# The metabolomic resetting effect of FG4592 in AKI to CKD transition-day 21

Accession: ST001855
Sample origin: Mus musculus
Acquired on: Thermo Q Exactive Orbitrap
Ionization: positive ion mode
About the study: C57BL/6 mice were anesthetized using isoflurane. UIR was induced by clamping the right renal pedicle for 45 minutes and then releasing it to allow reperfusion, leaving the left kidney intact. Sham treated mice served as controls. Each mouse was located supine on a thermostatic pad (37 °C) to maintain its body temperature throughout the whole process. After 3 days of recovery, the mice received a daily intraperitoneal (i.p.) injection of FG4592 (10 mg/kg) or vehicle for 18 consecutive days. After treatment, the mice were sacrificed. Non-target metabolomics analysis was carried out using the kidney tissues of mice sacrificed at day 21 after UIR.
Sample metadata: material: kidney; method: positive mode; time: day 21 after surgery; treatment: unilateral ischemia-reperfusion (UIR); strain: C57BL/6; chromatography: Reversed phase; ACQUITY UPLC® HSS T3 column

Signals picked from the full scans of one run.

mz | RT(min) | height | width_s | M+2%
200.1 | 2.53 | 2.5e5 | 13 | -
173.1 | 2.53 | 2.3e5 | 7 | -
169.0 | 2.56 | 2.7e6 | 7 | -
224.1 | 2.56 | 9.3e5 | 7 | -
219.1 | 2.56 | 7.7e5 | 7 | -
166.1 | 2.56 | 5.5e5 | 7 | -
139.1 | 2.56 | 3.7e5 | 13 | -
410.3 | 2.58 | 3.1e6 | 12 | -
127.0 | 2.58 | 2.7e6 | 13 | -
205.1 | 2.58 | 2.6e6 | 6 | -
116.1 | 2.58 | 2.5e6 | 12 | -
219.1 | 2.58 | 9.4e5 | 7 | -
133.1 | 2.58 | 8.0e5 | 10 | -
99.1 | 2.58 | 4.5e5 | 7 | -
281.2 | 2.58 | 4.3e5 | 78 | -
112.1 | 2.58 | 2.8e5 | 57 | -
154.0 | 2.58 | 2.8e5 | 10 | -
115.1 | 2.58 | 2.8e5 | 16 | -
86.1 | 2.58 | 2.6e5 | 9 | -
145.0 | 2.61 | 2.9e6 | 41 | -
116.1 | 2.61 | 2.0e6 | 9 | -
229.2 | 2.61 | 1.2e6 | 29 | -
294.1 | 2.61 | 6.2e5 | 6 | -
153.1 | 2.61 | 4.4e5 | 9 | -
137.1 | 2.61 | 4.1e5 | 12 | -
110.1 | 2.61 | 3.5e5 | 25 | -
247.1 | 2.61 | 2.7e5 | 7 | -
268.1 | 2.63 | 1.6e6 | 12 | -
269.1 | 2.63 | 1.2e6 | 7 | -
114.1 | 2.63 | 6.6e5 | 14 | -
295.1 | 2.63 | 4.6e5 | 16 | -
158.1 | 2.63 | 3.7e5 | 27 | -
152.1 | 2.63 | 3.0e5 | 4 | -
249.1 | 2.63 | 2.9e5 | 23 | -
135.1 | 2.63 | 2.7e5 | 30 | -
85.0 | 2.63 | 2.6e5 | 51 | -
202.2 | 2.63 | 2.1e5 | 9 | -
127.0 | 2.66 | 2.7e6 | 7 | -
325.2 | 2.66 | 6.1e5 | 12 | -
222.1 | 2.66 | 3.6e5 | 30 | -
